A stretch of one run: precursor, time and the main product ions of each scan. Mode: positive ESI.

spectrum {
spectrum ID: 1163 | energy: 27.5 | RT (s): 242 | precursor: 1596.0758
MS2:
146.9819  64
184.0729  44
387.6562  31
487.2811  999
487.3525  39
488.2849  717
489.2871  317
490.2902  76
539.3883  39
546.3553  693
547.3582  683
548.3610  352
549.3645  61
1454.4476  45
}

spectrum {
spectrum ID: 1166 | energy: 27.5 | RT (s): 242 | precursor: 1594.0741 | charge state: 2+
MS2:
487.2810  655
488.2845  178
538.3892  41
546.3549  999
547.3582  344
1069.7205  92
1070.7249  80
}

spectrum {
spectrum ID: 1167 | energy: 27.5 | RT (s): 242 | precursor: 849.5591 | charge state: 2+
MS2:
133.0864  319
137.0600  32
177.1121  84
309.2802  54
310.2823  34
311.2951  999
311.3317  40
}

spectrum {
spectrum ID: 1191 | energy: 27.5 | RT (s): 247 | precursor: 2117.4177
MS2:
164.1640  177
197.2268  183
234.4361  201
487.2798  874
546.3568  999
635.3571  306
1272.7721  284
1617.2308  319
}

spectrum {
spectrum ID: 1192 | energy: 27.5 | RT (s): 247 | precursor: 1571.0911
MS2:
120.0747  119
123.7428  122
184.0737  406
390.3716  251
487.2870  435
524.3727  999
546.3523  353
799.8591  294
}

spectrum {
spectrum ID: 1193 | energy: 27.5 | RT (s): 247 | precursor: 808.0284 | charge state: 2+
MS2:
129.3406  267
130.5856  286
133.0862  999
134.0679  314
162.0960  437
184.0736  921
218.9948  342
309.2787  936
311.2964  778
483.0980  437
487.2850  662
600.4078  498
607.0863  563
922.8798  578
}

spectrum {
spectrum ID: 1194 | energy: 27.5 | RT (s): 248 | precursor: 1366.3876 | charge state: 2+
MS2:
188.2816  52
333.3360  48
352.6891  56
487.2813  646
488.2855  170
494.9138  50
546.3546  999
547.3570  323
562.4931  64
631.9991  63
731.5438  59
960.6574  66
1069.7340  87
1070.7415  86
}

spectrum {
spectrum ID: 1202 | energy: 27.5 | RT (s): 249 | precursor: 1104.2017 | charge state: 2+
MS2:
179.5244  70
224.1985  76
279.7788  101
345.9247  80
404.0561  91
487.2808  934
488.2867  143
546.3571  999
547.3589  174
633.7761  95
799.7260  112
1059.9674  142
1061.0052  99
1516.1050  136
}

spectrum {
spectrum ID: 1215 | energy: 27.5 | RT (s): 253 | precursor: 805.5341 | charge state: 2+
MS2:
130.5931  48
133.0863  468
145.8745  52
149.3994  52
155.0712  62
158.5638  50
177.1125  122
186.2880  60
266.5007  70
309.2803  159
311.2957  999
312.2981  99
346.4833  93
415.2214  76
598.2808  93
808.2155  93
}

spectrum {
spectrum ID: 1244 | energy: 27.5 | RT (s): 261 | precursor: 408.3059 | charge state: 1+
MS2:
81.0190  999
91.9495  760
127.9123  476
188.1009  537
250.1772  663
}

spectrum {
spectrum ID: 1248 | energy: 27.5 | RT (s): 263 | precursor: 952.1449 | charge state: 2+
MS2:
133.0857  424
139.8709  142
146.5463  132
147.6200  134
265.5079  184
301.5275  205
309.2802  999
309.9217  185
310.2838  231
323.2587  302
331.9076  179
380.5755  212
400.2378  213
555.5400  210
778.6764  241
}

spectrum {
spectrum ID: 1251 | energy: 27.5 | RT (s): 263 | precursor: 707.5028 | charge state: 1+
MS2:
51.0489  68
89.0600  116
91.9499  150
94.9877  83
182.1655  76
345.8973  94
409.2584  179
620.0958  96
707.5089  999
}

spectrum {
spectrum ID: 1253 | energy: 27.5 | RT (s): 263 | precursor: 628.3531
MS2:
91.9502  701
104.1072  826
184.0741  175
246.2712  157
275.8335  147
303.0538  165
303.8223  145
404.1955  139
501.2968  999
560.3715  242
}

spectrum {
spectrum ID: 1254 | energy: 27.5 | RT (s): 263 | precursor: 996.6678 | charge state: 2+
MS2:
145.5603  179
212.0372  237
255.1684  255
261.3377  264
303.9572  278
309.2792  999
310.2818  345
323.2585  405
742.1916  349
915.5669  374
968.8998  324
1244.9774  345
1257.3663  367
1717.5048  447
}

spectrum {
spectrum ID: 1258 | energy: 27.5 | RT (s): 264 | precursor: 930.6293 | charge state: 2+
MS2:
133.0859  439
151.1294  108
176.7378  147
177.1125  167
211.2995  146
309.2794  999
310.2856  216
323.2584  291
350.7553  181
354.0748  165
393.8731  165
851.7511  206
1080.9531  212
1232.7902  213
1789.2333  248
1814.1888  236
}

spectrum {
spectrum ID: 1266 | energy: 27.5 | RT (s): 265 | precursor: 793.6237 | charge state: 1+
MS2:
63.9473  136
73.9866  134
81.0190  999
89.0599  701
91.9523  313
94.0271  246
133.0865  334
136.9029  137
221.1752  521
250.1781  806
309.2794  275
394.9138  147
406.9342  178
430.9961  156
657.5517  180
}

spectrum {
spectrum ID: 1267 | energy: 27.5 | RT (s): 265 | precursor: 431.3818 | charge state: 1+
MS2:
50.0224  350
54.9876  426
66.9711  440
91.9493  999
94.9243  387
96.1261  460
100.8750  381
194.1805  407
}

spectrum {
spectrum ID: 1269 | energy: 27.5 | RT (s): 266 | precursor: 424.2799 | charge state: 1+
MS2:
58.0656  999
91.9524  795
123.1180  558
129.8287  374
232.2458  405
}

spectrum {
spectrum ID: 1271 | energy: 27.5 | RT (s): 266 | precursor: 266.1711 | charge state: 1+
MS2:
58.7044  14
60.4259  12
60.6743  13
66.5793  13
96.7405  14
220.1677  47
251.6842  16
266.1734  999
}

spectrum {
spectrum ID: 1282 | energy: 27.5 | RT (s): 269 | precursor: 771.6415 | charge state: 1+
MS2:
87.0447  406
89.0599  999
91.9494  822
133.0868  902
267.8781  315
309.2787  408
472.3983  412
}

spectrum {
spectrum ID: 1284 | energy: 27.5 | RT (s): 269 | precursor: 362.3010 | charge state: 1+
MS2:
59.9951  24
65.0246  23
79.0199  28
91.9507  59
172.9840  30
264.2699  48
362.3039  999
}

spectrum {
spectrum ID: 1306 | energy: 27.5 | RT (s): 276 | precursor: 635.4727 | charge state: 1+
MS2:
91.9525  74
184.0739  999
250.1783  43
}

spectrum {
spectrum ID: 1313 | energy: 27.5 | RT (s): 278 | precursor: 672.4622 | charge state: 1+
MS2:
83.9819  22
91.9527  72
100.0802  18
100.1178  20
147.9038  20
214.0028  25
219.1757  52
313.2754  85
672.4680  999
}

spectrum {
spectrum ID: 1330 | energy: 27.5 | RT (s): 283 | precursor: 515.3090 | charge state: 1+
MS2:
90.9771  241
91.9520  339
146.9821  999
153.0754  125
369.3375  536
515.3122  623
}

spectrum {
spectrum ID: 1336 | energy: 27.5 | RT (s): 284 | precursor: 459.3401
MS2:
51.0378  47
53.9717  16
65.0614  19
74.0054  17
91.9534  56
119.0052  21
146.9828  36
302.8701  20
459.3434  999
}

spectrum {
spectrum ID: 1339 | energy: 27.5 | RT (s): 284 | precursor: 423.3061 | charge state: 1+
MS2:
68.0651  73
91.9489  93
91.9536  137
175.0712  84
261.0691  81
423.3094  999
}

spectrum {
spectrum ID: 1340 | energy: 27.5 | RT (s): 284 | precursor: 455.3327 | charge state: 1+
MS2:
90.1219  31
91.9528  131
123.8643  39
243.9865  38
455.3351  999
}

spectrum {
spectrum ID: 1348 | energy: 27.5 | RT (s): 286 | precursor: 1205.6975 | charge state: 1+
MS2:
91.9526  338
111.9929  122
126.0553  255
138.0554  279
138.9562  128
144.0660  295
168.0653  165
186.0770  788
204.0875  999
309.2792  142
317.8061  136
366.1397  489
}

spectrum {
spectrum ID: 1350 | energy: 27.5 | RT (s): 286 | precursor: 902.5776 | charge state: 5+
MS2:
309.2796  999
310.2828  230
339.4471  91
407.9891  127
896.6457  152
1007.9712  129
}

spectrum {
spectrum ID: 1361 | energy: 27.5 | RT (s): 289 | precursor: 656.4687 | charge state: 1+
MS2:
57.9328  98
59.9006  110
63.9956  119
75.0145  111
86.9068  112
90.1026  115
91.9476  134
91.9528  360
104.1074  222
130.0710  141
515.3124  214
656.4725  999
}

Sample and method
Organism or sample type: Mus musculus
Acquired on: Thermo Q Exactive Orbitrap
Run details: material: blood plasma; treatment: vehicle; medium: linoleic acid-enriched diet; chromatography: Reversed phase; Thermo Acclaim C30 (150 x 2.1mm,3um); diet: LA; sample source: Plasma
Study: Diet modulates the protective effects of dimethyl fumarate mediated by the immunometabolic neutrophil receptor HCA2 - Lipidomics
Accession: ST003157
